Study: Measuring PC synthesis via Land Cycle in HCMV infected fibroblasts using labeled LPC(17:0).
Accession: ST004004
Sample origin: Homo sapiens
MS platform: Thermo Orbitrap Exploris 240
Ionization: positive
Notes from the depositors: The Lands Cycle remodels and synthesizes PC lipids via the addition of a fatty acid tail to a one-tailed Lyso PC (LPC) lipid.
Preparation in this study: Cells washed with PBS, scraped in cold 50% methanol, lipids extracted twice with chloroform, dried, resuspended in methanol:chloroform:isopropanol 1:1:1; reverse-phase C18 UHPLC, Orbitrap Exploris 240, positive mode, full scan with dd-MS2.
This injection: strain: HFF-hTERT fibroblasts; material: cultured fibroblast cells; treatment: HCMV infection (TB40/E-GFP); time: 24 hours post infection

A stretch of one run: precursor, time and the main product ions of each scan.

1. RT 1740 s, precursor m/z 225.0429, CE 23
69.9533(19%) / 85.9139(16%) / 184.8593(16%) / 202.0775(100%) / 203.0830(16%) / 225.0433(46%)

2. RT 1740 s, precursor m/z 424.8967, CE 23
59.9927(17%) / 118.8600(18%) / 125.1394(17%) / 198.1197(17%) / 202.0777(100%) / 241.0596(17%) / 281.3516(19%) / 314.1151(17%)

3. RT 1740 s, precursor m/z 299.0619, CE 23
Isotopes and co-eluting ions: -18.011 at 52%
50.0397(17%) / 59.0389(22%) / 88.8734(20%) / 202.0780(100%) / 296.9162(21%) / 299.0614(23%)

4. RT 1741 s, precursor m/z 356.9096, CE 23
91.0519(15%) / 91.0573(16%) / 112.8894(17%) / 202.0778(100%) / 287.0079(18%)

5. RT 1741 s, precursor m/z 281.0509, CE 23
53.9752(18%) / 55.0363(19%) / 157.0714(15%) / 202.0775(100%) / 281.0516(58%)

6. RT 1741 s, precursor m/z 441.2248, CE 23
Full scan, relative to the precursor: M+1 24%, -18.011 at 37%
103.9374(6%) / 202.0777(19%) / 257.8740(5%) / 441.2243(100%)

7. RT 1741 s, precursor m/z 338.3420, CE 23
54.4781(24%) / 67.4529(20%) / 77.5574(24%) / 99.7402(24%) / 111.0407(25%) / 202.0778(100%) / 338.3414(70%)

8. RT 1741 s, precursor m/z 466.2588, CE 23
84.9154(19%) / 86.8750(22%) / 118.8881(20%) / 139.9936(23%) / 146.8215(22%) / 171.0678(20%) / 202.0780(100%) / 256.7219(22%) / 400.0045(26%) / 437.1093(21%)

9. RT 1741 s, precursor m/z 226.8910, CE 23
60.8943(29%) / 101.0278(27%) / 175.9713(26%) / 202.0776(100%) / 203.0819(31%)

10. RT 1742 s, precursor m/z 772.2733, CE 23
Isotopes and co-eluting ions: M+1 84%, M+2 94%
107.9669(37%) / 179.8401(20%) / 202.0776(100%) / 219.1931(22%) / 221.0840(26%) / 284.6876(21%) / 330.7279(24%) / 525.9356(21%)

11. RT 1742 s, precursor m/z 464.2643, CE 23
55.9658(22%) / 64.9065(22%) / 189.1336(21%) / 202.0779(100%) / 295.7480(23%) / 374.1582(20%)

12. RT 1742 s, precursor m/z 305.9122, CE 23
62.9704(24%) / 126.8293(22%) / 139.9952(21%) / 202.0777(100%)

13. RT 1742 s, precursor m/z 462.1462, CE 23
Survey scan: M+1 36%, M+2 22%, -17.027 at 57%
51.9249(22%) / 62.0643(21%) / 73.0002(20%) / 74.0229(24%) / 202.0775(100%)

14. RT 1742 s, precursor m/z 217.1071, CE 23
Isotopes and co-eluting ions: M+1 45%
138.8994(24%) / 155.0701(34%) / 175.9845(21%) / 202.0780(73%) / 203.0820(22%) / 217.1066(100%)

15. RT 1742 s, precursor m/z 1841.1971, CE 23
191.0569(22%) / 202.0776(100%) / 238.3704(21%) / 259.4248(19%) / 272.9479(19%) / 275.1518(19%) / 276.0580(23%) / 282.9154(20%) / 329.7190(23%) / 347.2282(20%) / 399.0611(20%) / 566.5847(18%) / 657.9866(21%) / 717.1390(20%) / 1132.3961(21%)

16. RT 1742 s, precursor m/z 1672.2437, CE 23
151.5669(20%) / 202.0778(100%) / 215.0484(21%) / 264.7458(18%) / 288.8008(23%) / 341.2996(19%) / 360.3643(19%) / 401.8597(19%) / 520.3966(23%) / 531.1138(18%) / 777.1011(23%) / 1033.8911(25%) / 1356.6353(21%)

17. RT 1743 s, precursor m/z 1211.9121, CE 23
173.8755(19%) / 175.8325(18%) / 202.0778(100%) / 247.8495(21%) / 379.7617(18%) / 479.7846(18%) / 549.0922(18%) / 584.0697(19%) / 700.2591(16%) / 1173.9022(19%)

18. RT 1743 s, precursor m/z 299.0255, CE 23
69.8782(31%) / 202.0779(100%) / 253.3064(28%)

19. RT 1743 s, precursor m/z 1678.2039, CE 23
154.5001(25%) / 202.0776(100%) / 210.3286(27%) / 239.0551(28%) / 367.5940(26%) / 487.2516(26%) / 539.0050(24%) / 550.7183(26%) / 846.2988(27%)

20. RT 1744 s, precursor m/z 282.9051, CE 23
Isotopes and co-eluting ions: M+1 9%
202.0778(100%) / 215.1566(21%) / 240.9381(20%) / 272.0677(21%)

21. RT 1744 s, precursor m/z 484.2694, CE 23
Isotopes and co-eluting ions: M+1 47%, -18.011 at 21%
62.0670(28%) / 65.9126(29%) / 79.0520(26%) / 112.0404(31%) / 178.9103(31%) / 196.8896(26%) / 202.0779(100%) / 299.2220(29%) / 361.2362(35%) / 447.9264(32%) / 484.2732(54%)

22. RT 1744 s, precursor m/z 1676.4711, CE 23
168.9890(25%) / 202.0779(100%) / 233.8649(28%) / 250.3173(25%) / 265.3124(28%) / 469.7392(27%) / 1235.1349(28%)

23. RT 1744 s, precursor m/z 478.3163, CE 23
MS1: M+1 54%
55.2016(22%) / 202.0777(100%) / 258.0080(21%) / 275.4751(27%)

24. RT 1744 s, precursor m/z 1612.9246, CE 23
202.0780(100%) / 306.2057(26%) / 952.8102(29%) / 1178.2089(33%)

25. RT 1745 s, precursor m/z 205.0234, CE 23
47.9421(9%) / 88.9781(15%) / 90.1057(11%) / 114.0793(10%) / 150.9677(11%) / 177.2159(11%) / 202.0772(49%) / 203.0842(11%) / 205.0229(100%)

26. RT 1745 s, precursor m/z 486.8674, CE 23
62.8391(19%) / 93.2104(17%) / 102.4180(18%) / 202.0780(100%) / 315.6306(19%)

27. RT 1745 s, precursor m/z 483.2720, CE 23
64.0810(17%) / 117.0155(19%) / 119.0019(18%) / 148.9845(20%) / 166.0456(20%) / 202.0776(95%) / 247.8631(20%) / 251.8862(19%) / 292.0481(17%) / 483.2717(100%)

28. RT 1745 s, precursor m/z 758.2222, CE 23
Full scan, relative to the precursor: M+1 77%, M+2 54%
80.9479(5%) / 149.0451(6%) / 150.0581(4%) / 167.0555(9%) / 202.0779(14%) / 203.0823(4%) / 221.0849(12%) / 225.0436(6%) / 239.0952(17%) / 281.0505(26%) / 295.1028(6%) / 299.0617(100%) / 332.3684(4%) / 341.0183(7%) / 355.0700(36%) / 359.0284(34%) / 369.1227(4%) / 415.0365(34%) / 429.0882(54%) / 503.1075(38%) / 549.1109(4%) / 758.2165(7%)

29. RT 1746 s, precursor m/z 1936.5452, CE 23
201.4057(34%) / 202.0780(100%) / 208.3815(26%) / 244.4459(26%) / 288.1701(27%) / 705.4376(28%) / 712.4655(25%) / 796.6171(24%) / 871.4380(29%) / 1047.7350(27%) / 1441.5032(28%) / 1846.2463(27%)

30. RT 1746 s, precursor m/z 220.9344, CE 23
88.9780(26%) / 90.9765(80%) / 143.1154(15%) / 202.0779(100%) / 217.1828(17%)
